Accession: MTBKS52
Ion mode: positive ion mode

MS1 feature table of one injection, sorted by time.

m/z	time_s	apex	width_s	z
429.307	784	2.0e1	4	-
128.953	785	1.7e1	6	-
144.975	786	1.2e1	4	-
137.959	786	1.0e1	10	-
263.233	786	1.0e1	4	-
143.958	786	5.2e1	8	-
337.272	786	4.4e1	5	-
241.879	786	2.7e1	14	-
112.514	787	3.1e1	37	-
130.964	787	1.1e1	6	-
113.961	788	3.2e1	21	-
101.066	788	1.6e1	4	-
113.010	788	2.7e1	4	-
165.982	788	2.0e1	5	-
531.252	788	1.5e1	8	-
417.216	789	1.2e1	7	-
509.278	790	1.7e1	2	-
340.353	790	5.2e1	3	-
158.957	790	3.0e1	6	-
154.965	790	1.8e1	5	-
337.264	791	5.2e1	9	-
506.251	791	1.8e1	8	-
143.066	791	1.2e1	4	-
182.959	792	4.1e1	10	-
284.908	792	1.4e1	5	-
125.969	792	1.4e1	5	-
186.977	793	2.7e1	2	-
184.978	793	5.3e1	8	-
506.242	794	1.8e1	9	-
100.009	794	1.7e1	14	-
128.948	794	1.6e1	7	-
101.504	794	1.1e1	2	-
540.173	794	1.1e1	3	-
447.237	794	2.6e1	3	-
302.971	794	1.8e1	8	-
140.993	795	3.8e1	10	-
113.962	795	2.5e1	8	-
340.346	795	4.4e1	5	-
115.959	795	2.4e1	6	-
137.962	795	1.2e1	4	-
243.880	796	2.9e1	9	-
223.984	796	2.2e1	10	-
245.869	796	1.4e1	5	-
110.016	796	2.9e1	33	-
539.179	797	3.2e1	5	-
157.080	797	2.1e1	4	-
144.977	797	1.0e1	5	-
143.955	797	5.5e1	7	-
483.270	797	2.6e1	7	-
143.062	797	1.0e1	4	-
186.974	799	3.1e1	5	-
541.165	800	1.2e1	5	-
537.178	800	1.5e1	6	-
156.988	800	1.4e1	3	-
113.960	801	2.2e1	4	-
483.261	801	2.1e1	6	-
457.226	801	1.6e1	8	-
302.977	801	1.5e1	4	-
128.952	802	1.7e1	5	-
157.077	802	2.6e1	4	-
270.089	802	1.7e1	13	-
466.247	802	1.3e1	6	-
117.951	802	1.3e1	3	-
256.909	803	1.0e1	11	-
443.321	803	1.4e1	3	-
341.259	804	1.6e1	6	-
111.977	804	1.2e1	3	-
506.239	805	2.2e1	8	-
113.962	805	2.2e1	6	-
340.345	805	4.2e1	7	-
539.174	805	3.2e1	7	-
101.504	805	1.2e1	12	-
284.914	806	1.6e1	2	-
245.870	807	1.8e1	6	-
466.265	807	1.3e1	6	-
143.958	807	6.2e1	15	-
465.251	807	5.1e1	19	-
536.161	807	1.0e1	5	-
128.949	809	1.2e1	4	-
550.509	809	1.2e1	4	-
137.961	809	1.1e1	4	-
113.959	809	2.2e1	14	-
186.973	810	2.7e1	5	-
466.256	810	1.8e1	4	-
417.225	810	1.3e1	7	-
506.255	810	2.0e1	3	-
157.078	811	1.9e1	5	-
101.065	812	2.1e1	6	-
443.320	812	2.4e1	10	-
184.978	813	5.3e1	4	-
241.882	813	2.8e1	8	-
447.236	814	3.7e1	11	-
125.961	814	1.4e1	3	-
165.985	814	1.9e1	6	-
399.294	814	1.3e1	6	-
100.011	815	1.6e1	4	-
572.495	815	1.1e1	4	-
465.258	815	4.1e1	7	-
154.966	815	2.2e1	4	-
142.993	815	1.2e1	3	-
304.964	815	1.0e1	7	-
141.952	816	3.2e1	3	-
128.947	816	1.0e1	9	-
184.981	816	5.4e1	2	-
506.248	817	2.4e1	7	-
158.958	818	2.6e1	9	-
157.082	818	2.2e1	4	-
183.956	818	1.1e1	3	-
101.006	819	1.4e1	12	-
632.607	819	1.2e1	4	-
111.517	819	5.3e1	37	-
165.982	819	2.1e1	6	-
578.175	820	1.1e1	6	-
564.519	820	1.0e1	8	-
113.012	820	3.5e1	26	-
143.956	822	5.8e1	6	-
399.294	822	2.1e1	6	-
284.898	822	1.9e1	2	-
313.889	822	1.3e1	7	-
184.979	822	4.3e1	4	-
140.987	822	4.2e1	4	-
112.512	822	3.3e1	11	-
145.952	822	2.6e1	5	-
113.959	822	2.1e1	3	-
100.007	822	1.7e1	7	-
270.087	823	1.7e1	6	-
243.876	823	4.2e1	7	-
115.961	823	3.0e1	5	-
156.990	823	1.0e1	4	-
186.977	824	3.1e1	4	-
465.247	824	4.6e1	15	-
112.514	825	3.1e1	21	-
138.968	826	1.8e1	3	-
144.978	826	2.1e1	4	-
817.498	826	1.2e1	6	-
539.179	827	4.2e1	10	-
483.259	827	1.9e1	5	-
580.550	828	1.0e1	5	-
111.516	828	4.5e1	9	-
447.243	828	3.8e1	21	-
101.068	828	2.5e1	36	-
452.423	828	1.0e1	5	-
149.025	828	1.0e1	2	-
541.185	829	1.6e1	5	-
270.094	829	2.1e1	10	-
143.072	829	1.1e1	5	-
182.959	830	5.0e1	17	-
241.881	830	2.7e1	3	-
165.982	830	2.0e1	3	-
399.303	830	1.8e1	6	1
639.107	830	1.3e1	4	-
312.259	831	3.6e1	5	-
284.904	831	1.5e1	8	-
539.179	832	3.5e1	6	-
337.278	832	1.1e1	4	-
137.964	832	1.0e1	3	-
184.981	832	6.7e1	13	-
113.962	832	2.0e1	13	-
483.269	832	1.9e1	4	-
145.952	833	3.3e1	17	-
506.253	833	2.1e1	5	-
158.958	833	1.6e1	4	-
510.475	833	1.1e1	3	-
165.986	833	2.0e1	7	-
100.006	833	1.3e1	4	-
125.963	834	1.2e1	7	-
480.437	835	1.1e1	4	-
608.603	835	1.0e1	5	-
143.958	835	6.4e1	8	-
111.518	835	5.5e1	5	-
466.446	835	1.0e1	3	-
158.962	836	2.3e1	2	-
795.528	836	1.1e1	8	-
541.161	836	1.1e1	11	-
751.500	836	1.4e1	7	-
143.955	837	6.0e1	3	-
101.006	837	1.3e1	7	-
223.987	837	2.9e1	8	-
100.012	837	1.6e1	7	-
178.984	837	1.1e1	5	-
465.250	838	4.4e1	6	-
115.962	838	2.7e1	22	-
570.439	838	1.4e1	6	-
476.418	839	1.0e1	4	-
140.991	839	5.1e1	17	-
113.012	839	3.7e1	20	-
531.383	839	1.8e1	4	-
450.393	840	1.3e1	5	-
101.066	840	2.8e1	5	-
110.015	840	2.1e1	26	-
117.956	840	1.7e1	3	-
468.432	841	1.2e1	4	-
341.249	841	1.0e1	3	-
157.081	841	2.6e1	3	-
184.983	842	5.7e1	3	-
245.876	842	2.3e1	8	-
575.416	842	1.4e1	5	-
144.977	842	1.4e1	7	-
457.216	842	1.0e1	6	-
100.008	842	2.1e1	16	-
438.395	842	1.4e1	4	-
449.360	842	1.2e1	6	-
565.533	842	1.0e1	3	-
154.960	842	1.0e1	6	-
582.591	843	1.5e1	2	-
562.517	843	1.2e1	5	-
100.012	843	2.1e1	4	-
546.478	844	1.1e1	5	-
465.245	845	5.8e1	6	-
111.517	845	5.1e1	9	-
575.399	845	1.3e1	4	-
524.495	845	9.8e0	5	-
184.980	846	6.9e1	7	-
223.985	846	2.9e1	12	-
101.069	846	1.9e1	8	-
550.505	846	1.1e1	7	-
186.976	846	3.7e1	5	-
531.376	846	1.6e1	5	-
145.951	847	3.2e1	7	-
524.504	847	1.2e1	5	-
399.303	847	1.4e1	4	-
101.005	847	1.4e1	6	-
548.508	847	1.2e1	4	-
465.250	848	5.9e1	15	-
564.541	848	1.5e1	8	-
622.609	848	1.2e1	4	-
582.573	848	1.1e1	8	-
663.442	848	1.1e1	6	-
182.962	849	4.5e1	8	-
111.518	849	5.8e1	3	-
506.236	849	1.6e1	5	-
541.170	849	1.0e1	7	-
243.878	850	4.4e1	11	-
539.171	850	2.0e1	7	-
286.902	850	1.3e1	5	-
101.505	850	1.1e1	3	-
141.954	850	3.1e1	4	-
440.408	850	1.3e1	5	-
506.449	850	1.1e1	3	-
223.975	851	2.5e1	5	-
505.242	851	5.1e1	18	-
311.245	851	2.6e1	3	-
478.439	851	1.8e1	5	-
476.416	851	1.2e1	4	-
590.554	851	1.2e1	4	-
464.411	852	1.4e1	6	-
572.506	852	1.2e1	3	-
141.982	852	2.9e1	5	-
566.554	852	1.5e1	4	-
454.436	853	1.7e1	5	-
510.486	853	1.0e1	5	-
125.962	853	1.0e1	9	-
466.431	853	2.5e1	5	-
115.958	853	1.9e1	4	-
620.602	853	1.8e1	6	-
479.439	853	1.1e1	7	-
313.265	854	3.1e1	6	-
504.469	854	1.1e1	4	-
520.450	854	1.0e1	4	-
443.314	854	1.5e1	4	-
608.598	854	1.3e1	7	-
182.958	855	4.5e1	9	-
449.356	855	1.8e1	7	-
630.583	855	1.2e1	8	-
466.256	855	2.2e1	9	-
270.092	855	2.1e1	6	-
538.517	855	1.6e1	6	-
751.488	855	1.1e1	7	-
157.079	856	3.0e1	8	-
241.885	856	2.1e1	8	-
604.573	856	1.8e1	4	-
113.961	856	1.8e1	5	-
688.651	856	1.1e1	3	-
554.552	856	1.7e1	3	-
490.421	856	1.2e1	4	-
480.437	857	1.7e1	3	-
156.989	857	1.1e1	4	-
574.514	857	1.3e1	8	-
241.880	858	2.6e1	5	-
245.873	858	2.3e1	8	-
110.015	858	1.7e1	5	-
636.615	858	1.2e1	4	-
575.395	858	1.1e1	3	1
464.414	858	1.1e1	3	-
619.427	858	1.1e1	3	-
578.547	858	2.5e1	4	-
144.981	858	1.5e1	3	-
223.989	859	3.1e1	9	-
117.959	859	1.6e1	2	-
452.410	859	1.4e1	6	-
476.407	859	1.3e1	5	-
243.882	860	4.3e1	11	-
314.265	860	1.6e1	4	-
630.601	860	1.4e1	5	-
438.379	860	1.2e1	3	-
539.170	860	2.1e1	7	-
578.566	860	1.9e1	3	-
602.573	860	1.3e1	4	-
487.353	861	2.2e1	8	-
466.255	861	1.6e1	3	-
355.284	861	1.5e1	3	-
660.630	861	1.4e1	7	-
484.466	861	1.0e1	4	-
244.882	862	1.0e1	4	-
447.240	862	6.0e1	43	-
125.969	862	1.0e1	2	-
243.878	863	4.9e1	15	-
538.515	863	2.5e1	7	-
113.961	863	1.6e1	3	-
526.415	863	1.5e1	3	-
554.541	863	1.4e1	5	-
138.968	863	1.4e1	4	-
534.473	863	1.2e1	6	-
140.993	864	4.5e1	6	-
313.269	864	4.4e1	8	-
466.416	864	2.4e1	8	-
496.453	864	1.9e1	4	-
110.016	864	1.4e1	6	-
101.006	864	1.0e1	9	-
494.451	864	2.3e1	4	-
482.459	864	2.0e1	7	-
454.432	864	2.0e1	5	-
144.975	864	1.6e1	5	-
112.513	865	3.4e1	42	-
552.541	865	2.5e1	4	-
578.539	865	2.3e1	6	-
399.311	865	2.2e1	6	-
606.577	865	2.0e1	9	-
465.251	865	6.4e1	32	-
223.981	865	3.2e1	10	-
505.240	866	6.0e1	9	-
311.256	866	2.5e1	5	-
145.954	866	2.8e1	3	-
622.604	866	1.7e1	6	-
560.505	867	1.5e1	3	-
602.547	867	1.4e1	10	-
554.561	867	1.8e1	4	-
487.340	867	1.5e1	4	-
110.014	867	1.4e1	5	-
564.536	868	2.7e1	5	-
620.590	868	2.6e1	5	-
157.080	868	2.5e1	8	-
527.225	868	1.0e1	7	-
447.235	869	4.9e1	3	-
241.875	869	2.0e1	7	-
484.463	869	1.4e1	7	-
449.248	869	1.3e1	5	-
165.984	869	2.0e1	10	-
158.963	869	1.6e1	3	-
646.610	869	1.4e1	6	-
467.435	869	1.2e1	4	-
676.647	869	1.0e1	6	-
101.067	870	2.5e1	7	-
490.423	870	2.2e1	4	-
113.958	870	1.1e1	4	-
182.956	870	4.7e1	4	-
574.510	870	1.6e1	4	-
493.445	870	1.4e1	6	-
498.495	870	1.4e1	4	-
125.970	870	1.0e1	11	-
552.546	871	2.8e1	4	-
466.429	871	2.3e1	8	-
618.586	871	1.8e1	7	-
456.449	871	1.5e1	7	-
467.266	871	1.4e1	3	-
101.503	871	1.3e1	26	-
507.261	871	4.5e1	4	-
580.564	871	2.9e1	4	-
590.543	871	2.3e1	8	-
110.017	871	1.6e1	8	-
313.270	872	4.4e1	3	-
311.251	872	2.4e1	8	-
577.539	872	1.0e1	4	-
313.266	872	3.8e1	6	-
606.574	872	2.2e1	5	-
245.878	872	2.0e1	3	-
510.502	872	1.8e1	3	-
466.264	872	1.7e1	5	-
570.465	872	1.0e1	3	-
553.542	873	1.2e1	5	-
182.959	873	5.2e1	9	-
469.438	873	1.0e1	4	-
504.453	874	2.3e1	10	-
581.566	874	2.1e1	7	-
143.066	874	1.4e1	4	-
245.871	874	2.4e1	3	-
572.499	874	1.3e1	4	-
556.559	875	1.0e1	10	-
554.543	875	2.5e1	11	-
468.448	875	2.4e1	8	-
512.496	875	1.3e1	5	-
561.504	875	1.1e1	6	-
488.397	875	9.8e0	9	-
447.236	876	5.4e1	5	-
478.422	876	1.8e1	4	-
313.270	876	4.9e1	5	-
186.974	877	3.7e1	13	-
466.422	877	2.6e1	4	-
492.437	877	2.5e1	7	1
508.472	877	2.4e1	4	-
